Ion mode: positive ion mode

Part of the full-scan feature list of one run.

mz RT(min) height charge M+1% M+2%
576.529 15.21 7.4e1 - - -
545.467 15.21 7.0e1 - - -
502.417 15.21 6.8e1 - - -
453.777 15.21 6.4e1 - - -
165.988 15.21 6.3e1 - - -
500.405 15.21 5.4e1 - - -
561.509 15.21 5.1e1 - - -
568.557 15.21 4.8e1 - - -
589.534 15.21 4.2e1 - - -
464.406 15.22 9.1e1 - - -
549.494 15.22 8.0e1 - - -
449.374 15.22 5.7e1 - - -
351.266 15.22 4.5e1 - - -
645.581 15.22 3.3e1 - - -
492.441 15.23 1.3e2 - - -
467.423 15.23 7.5e1 - - -
606.584 15.23 7.0e1 - - -
461.376 15.23 6.9e1 - - -
578.554 15.23 6.7e1 - - -
558.488 15.23 6.5e1 - - -
488.407 15.23 6.3e1 - - -
716.532 15.23 5.9e1 - - -
425.372 15.23 4.8e1 - - -
611.501 15.23 3.5e1 - - -
424.364 15.24 8.2e1 - - -
538.523 15.24 8.1e1 - - -
604.568 15.24 6.3e1 - - -
559.487 15.24 6.1e1 - - -
474.387 15.24 5.4e1 - - -
409.341 15.24 4.6e1 - - -
556.453 15.25 1.0e2 - - -
502.427 15.25 6.4e1 - - -
442.425 15.25 5.5e1 - - -
408.354 15.25 5.5e1 - - -
190.978 15.25 5.2e1 - - -
616.576 15.25 4.2e1 - - -
429.305 15.25 4.1e1 - - -
511.388 15.25 4.1e1 - - -
686.536 15.25 4.0e1 - - -
747.558 15.25 3.7e1 - - -
412.372 15.25 3.7e1 - - -
479.427 15.25 9.0e1 - - -
533.476 15.25 8.6e1 - - -
427.379 15.25 5.3e1 - - -
156.989 15.25 4.3e1 - - -
113.015 15.26 1.2e2 - - -
484.482 15.26 9.2e1 - - -
469.440 15.26 7.9e1 - - -
494.804 15.26 5.1e1 - - -
176.956 15.26 3.6e1 - - -
520.475 15.27 1.5e2 - - -
112.517 15.27 1.1e2 - - -
483.452 15.27 9.8e1 - - -
100.011 15.27 8.4e1 - - -
606.574 15.27 7.9e1 - - -
379.300 15.27 7.3e1 - - -
282.275 15.27 6.7e1 - - -
153.950 15.27 6.3e1 - - -
511.495 15.27 5.9e1 - - -
101.506 15.27 5.7e1 - - -
760.576 15.27 5.0e1 - - -
596.490 15.27 3.5e1 - - -
585.480 15.28 7.3e1 - - -
672.528 15.28 6.5e1 - - -
540.433 15.28 6.4e1 - - -
568.473 15.28 6.2e1 - - -
435.353 15.28 6.0e1 - - -
790.586 15.28 4.6e1 - - -
663.456 15.28 3.4e1 - - -
478.428 15.29 1.2e2 - - -
440.352 15.29 1.0e2 - - -
465.397 15.29 8.1e1 - - -
357.256 15.29 6.1e1 - - -
540.544 15.29 6.0e1 - - -
101.009 15.29 5.1e1 - - -
366.309 15.29 4.9e1 - - -
602.552 15.29 4.5e1 - - -
313.242 15.29 4.1e1 - - -
117.959 15.29 3.7e1 - - -
702.538 15.30 1.1e2 - - -
484.472 15.30 9.8e1 - - -
594.580 15.30 6.8e1 - - -
395.331 15.30 3.6e1 - - -
518.459 15.31 1.3e2 - - -
445.319 15.31 1.0e2 - - -
573.476 15.31 9.6e1 - - -
511.480 15.31 8.9e1 - - -
424.355 15.31 8.7e1 - - -
608.588 15.31 7.5e1 - - -
630.563 15.31 6.0e1 - - -
339.271 15.31 3.3e1 - - -
377.317 15.31 3.3e1 - - -
530.458 15.31 1.0e2 - - -
551.514 15.31 8.8e1 - - -
401.282 15.31 8.5e1 - - -
746.565 15.31 6.9e1 - - -
525.507 15.31 6.6e1 - - -
380.320 15.31 5.7e1 - - -
111.277 15.31 5.3e1 - - -
654.589 15.31 3.6e1 - - -
730.541 15.31 3.5e1 - - -
644.610 15.31 3.4e1 - - -
526.425 15.32 1.3e2 - - -
571.474 15.32 9.5e1 - - -
575.518 15.32 6.3e1 - - -
568.558 15.32 5.4e1 - - -
673.541 15.32 5.2e1 - - -
327.254 15.32 3.7e1 - - -
284.908 15.33 8.5e1 - - -
456.444 15.33 8.3e1 - - -
453.404 15.33 8.0e1 - - -
439.383 15.33 7.6e1 - - -
422.361 15.33 6.7e1 - - -
499.499 15.33 3.9e1 - - -
412.384 15.33 3.7e1 - - -
468.441 15.34 1.4e2 - - -
371.095 15.34 1.3e2 - - -
658.506 15.34 1.0e2 - - -
115.964 15.34 7.9e1 - - -
501.398 15.34 7.3e1 - - -
559.487 15.34 6.8e1 - - -
411.347 15.34 6.5e1 - - -
142.990 15.34 5.8e1 - - -
539.520 15.34 5.4e1 - - -
624.624 15.34 5.0e1 - - -
554.557 15.34 4.7e1 - - -
703.531 15.34 4.2e1 - - -
472.368 15.34 4.1e1 - - -
532.471 15.35 1.4e2 - - -
481.434 15.35 1.2e2 - - -
475.398 15.35 1.2e2 - - -
507.461 15.35 1.1e2 - - -
186.978 15.35 1.1e2 - - -
445.326 15.35 9.8e1 - - -
592.564 15.35 8.3e1 - - -
576.525 15.35 7.8e1 - - -
634.612 15.35 7.7e1 - - -
450.390 15.35 7.0e1 - - -
618.571 15.35 7.0e1 - - -
443.323 15.35 6.3e1 - - -
601.515 15.35 6.2e1 - - -
372.099 15.35 6.1e1 - - -
616.445 15.35 5.3e1 - - -
597.473 15.35 4.4e1 - - -
555.175 15.35 3.3e1 - - -
606.577 15.36 8.2e1 - - -
396.325 15.36 7.8e1 - - -
541.435 15.36 5.9e1 - - -
519.133 15.36 3.6e1 - - -
426.400 15.36 3.4e1 - - -
373.243 15.36 3.2e1 - - -
528.408 15.36 1.4e2 - - -
479.423 15.36 1.1e2 - - -
503.412 15.36 1.0e2 - - -
438.383 15.36 9.4e1 - - -
245.879 15.36 5.2e1 - - -
363.272 15.36 5.1e1 - - -
747.562 15.36 4.9e1 - - -
596.603 15.36 4.7e1 - - -
361.249 15.36 4.5e1 - - -
313.237 15.36 4.0e1 - - -
338.332 15.36 3.9e1 - - -
415.302 15.36 3.8e1 - - -
500.514 15.36 3.5e1 - - -
513.518 15.36 3.4e1 - - -
141.982 15.37 1.6e2 - - -
440.361 15.37 1.6e2 - - -
509.473 15.37 1.4e2 - - -
530.452 15.37 1.2e2 - - -
571.465 15.37 8.9e1 - - -
464.411 15.37 7.5e1 - - -
602.544 15.37 6.6e1 - - -
485.476 15.37 5.5e1 - - -
568.183 15.37 4.9e1 - - -
471.342 15.37 4.6e1 - - -
354.280 15.37 4.2e1 - - -
484.470 15.38 1.0e2 - - -
543.454 15.38 8.6e1 - - -
646.594 15.38 6.2e1 - - -
372.094 15.38 5.9e1 - - -
617.453 15.38 4.1e1 - - -
428.401 15.38 3.8e1 - - -
373.095 15.38 3.7e1 - - -
658.616 15.38 3.5e1 - - -
475.394 15.39 1.2e2 - - -
576.532 15.39 9.8e1 - - -
483.460 15.39 9.8e1 - - -
578.544 15.39 9.8e1 - - -
702.528 15.39 8.5e1 - - -
461.366 15.39 8.0e1 - - -
435.358 15.39 7.9e1 - - -
589.527 15.39 7.4e1 - - -
459.340 15.39 7.4e1 - - -
555.448 15.39 6.2e1 - - -
554.168 15.39 6.0e1 - - -
638.625 15.39 4.6e1 - - -
707.492 15.39 4.4e1 - - -
256.259 15.39 3.9e1 - - -
291.249 15.39 3.7e1 - - -
652.666 15.39 3.4e1 - - -
143.959 15.40 1.5e2 - - -
518.455 15.40 1.3e2 - - -
452.401 15.40 1.2e2 - - -
542.439 15.40 1.0e2 - - -
437.369 15.40 7.7e1 - - -
636.631 15.40 6.8e1 - - -
688.658 15.40 4.0e1 - - -
523.840 15.40 3.6e1 - - -
156.991 15.40 3.5e1 - - -
627.533 15.40 3.3e1 - - -
562.516 15.41 1.5e2 - - -
449.369 15.41 8.9e1 - - -
419.333 15.41 8.7e1 - - -
608.600 15.41 8.3e1 - - -
501.404 15.41 8.2e1 - - -
351.268 15.41 6.0e1 - - -
597.492 15.41 5.8e1 - - -
149.023 15.41 5.5e1 - - -
514.429 15.41 5.5e1 - - -
660.613 15.41 4.5e1 - - -
644.593 15.41 4.5e1 - - -
353.281 15.41 3.8e1 - - -
458.355 15.41 3.5e1 - - -
243.881 15.42 1.2e2 - - -
497.479 15.42 9.7e1 - - -
608.580 15.42 8.5e1 - - -
587.493 15.42 8.5e1 - - -
553.430 15.42 4.9e1 - - -
486.390 15.42 4.6e1 - - -
474.374 15.42 4.5e1 - - -
431.327 15.42 4.5e1 - - -
393.307 15.42 4.1e1 - - -
598.500 15.42 1.0e2 - - -
451.378 15.42 8.5e1 - - -
422.351 15.42 7.5e1 - - -
610.614 15.42 4.9e1 - - -
669.537 15.42 3.3e1 - - -
584.481 15.43 9.9e1 - - -
531.454 15.43 9.5e1 - - -
540.439 15.43 8.5e1 - - -
565.537 15.43 5.9e1 - - -
663.444 15.43 5.4e1 - - -
165.990 15.43 5.4e1 - - -
621.603 15.43 4.1e1 - - -
105.960 15.43 3.8e1 - - -
526.423 15.44 1.3e2 - - -
484.479 15.44 1.2e2 - - -
502.418 15.44 7.7e1 - - -
391.287 15.44 7.3e1 - - -
672.517 15.44 6.0e1 - - -
423.347 15.45 1.0e2 - - -
561.500 15.45 8.4e1 - - -
594.584 15.45 8.2e1 - - -
602.533 15.45 7.7e1 - - -
660.630 15.45 4.9e1 - - -
407.327 15.45 4.3e1 - - -
672.623 15.45 4.1e1 - - -
495.457 15.46 1.3e2 - - -
543.442 15.46 1.0e2 - - -
612.531 15.46 7.9e1 - - -
436.372 15.46 6.9e1 - - -
431.331 15.46 5.6e1 - - -
494.806 15.46 5.4e1 - - -
497.380 15.46 4.9e1 - - -
471.356 15.46 4.9e1 - - -
668.573 15.46 4.5e1 - - -
365.282 15.46 4.5e1 - - -
114.016 15.46 3.4e1 - - -
509.470 15.47 1.4e2 - - -
544.470 15.47 1.0e2 - - -
490.421 15.47 9.9e1 - - -
401.279 15.47 8.0e1 1 42 -
553.538 15.47 6.0e1 - - -
659.504 15.47 6.0e1 - - -
553.440 15.47 5.1e1 - - -
245.880 15.47 4.9e1 - - -
273.162 15.47 4.6e1 - - -
434.358 15.47 4.3e1 - - -
663.454 15.47 3.7e1 - - -
493.442 15.47 1.2e2 - - -
452.394 15.47 1.1e2 - - -
547.489 15.47 1.0e2 - - -
580.564 15.47 9.7e1 - - -
499.386 15.47 7.4e1 - - -
366.308 15.47 7.4e1 - - -
670.563 15.47 7.1e1 - - -
397.329 15.47 5.5e1 - - -
427.378 15.47 5.4e1 - - -
426.391 15.47 5.3e1 - - -
415.299 15.47 5.3e1 - - -
499.495 15.47 5.0e1 - - -
460.375 15.47 4.5e1 - - -
595.590 15.47 4.2e1 - - -
655.561 15.47 3.7e1 - - -
398.343 15.47 3.3e1 - - -
492.444 15.48 1.4e2 - - -
483.462 15.48 9.7e1 - - -
451.387 15.48 9.4e1 - - -
335.270 15.48 8.6e1 - - -
363.272 15.48 6.9e1 - - -
500.409 15.48 5.9e1 - - -
429.310 15.48 5.4e1 - - -
327.261 15.48 3.9e1 - - -
180.956 15.48 3.5e1 - - -
566.537 15.49 1.2e2 - - -
463.393 15.49 1.0e2 - - -
461.371 15.49 9.0e1 - - -
422.359 15.49 8.3e1 - - -
594.578 15.49 7.9e1 - - -
602.551 15.49 7.3e1 - - -
575.524 15.49 6.9e1 - - -
399.295 15.49 5.2e1 - - -
486.493 15.49 3.6e1 - - -
103.956 15.49 3.3e1 - - -
484.472 15.50 1.2e2 - - -
476.404 15.50 9.7e1 - - -
618.576 15.50 7.3e1 - - -
597.499 15.50 7.3e1 - - -
408.350 15.50 6.2e1 - - -
624.632 15.50 5.2e1 - - -
703.538 15.50 4.8e1 - - -
377.300 15.50 4.7e1 - - -
471.469 15.50 4.2e1 - - -
368.301 15.50 3.4e1 - - -
465.402 15.51 1.2e2 - - -
551.516 15.51 1.1e2 - - -
559.487 15.51 1.0e2 - - -
457.342 15.51 6.7e1 - - -
593.570 15.51 6.1e1 - - -
102.090 15.51 3.8e1 - - -
523.847 15.51 3.6e1 - - -
139.924 15.51 3.5e1 - - -
533.470 15.52 1.3e2 - - -
504.443 15.52 1.1e2 - - -
516.439 15.52 8.8e1 - - -
746.552 15.52 7.8e1 - - -
656.583 15.52 6.0e1 - - -
619.440 15.52 4.9e1 - - -
430.428 15.52 3.3e1 - - -
532.471 15.53 1.6e2 - - -
489.399 15.53 1.2e2 - - -
243.883 15.53 1.1e2 - - -
467.422 15.53 1.0e2 - - -
487.372 15.53 9.9e1 - - -
502.417 15.53 7.9e1 - - -
271.270 15.53 7.6e1 - - -
357.252 15.53 7.1e1 - - -
453.781 15.53 6.0e1 - - -
617.471 15.53 5.7e1 - - -
474.375 15.53 5.0e1 - - -
485.479 15.53 4.5e1 - - -
313.238 15.53 4.4e1 - - -
291.247 15.53 4.3e1 - - -
341.271 15.53 3.7e1 - - -
190.976 15.53 3.4e1 - - -
563.515 15.53 1.3e2 - - -
424.361 15.53 1.1e2 - - -
447.353 15.53 1.1e2 - - -
503.420 15.53 1.0e2 - - -
501.396 15.53 1.0e2 - - -
512.401 15.53 8.6e1 - - -
437.372 15.53 8.4e1 - - -
101.008 15.53 3.9e1 - - -
560.505 15.54 1.5e2 - - -
509.478 15.54 1.3e2 - - -
505.438 15.54 1.2e2 - - -
182.961 15.54 1.1e2 - - -
497.475 15.54 1.0e2 - - -
411.352 15.54 7.8e1 - - -
568.572 15.54 7.2e1 - - -
488.395 15.54 7.1e1 - - -
596.595 15.54 6.1e1 - - -
282.270 15.54 5.1e1 - - -
790.589 15.54 4.5e1 - - -
174.960 15.54 3.7e1 - - -
521.471 15.55 1.5e2 - - -
578.549 15.55 1.3e2 - - -
558.486 15.55 1.1e2 - - -
421.340 15.55 8.9e1 - - -
419.328 15.55 8.7e1 - - -
541.442 15.55 7.3e1 - - -
380.323 15.55 6.7e1 - - -
646.610 15.55 6.4e1 - - -
672.524 15.55 5.1e1 - - -
313.235 15.55 5.1e1 - - -
663.625 15.55 4.8e1 - - -
245.881 15.55 4.8e1 - - -
688.525 15.55 3.9e1 - - -
341.277 15.55 3.9e1 - - -
744.567 15.55 3.8e1 - - -
531.449 15.56 1.4e2 - - -
576.534 15.56 1.3e2 - - -
485.374 15.56 8.8e1 - - -
363.275 15.56 6.3e1 - - -
596.504 15.56 5.7e1 - - -
142.989 15.56 5.0e1 - - -
431.325 15.56 4.8e1 - - -
394.334 15.56 4.6e1 - - -
467.416 15.57 1.2e2 - - -
464.404 15.57 9.8e1 - - -
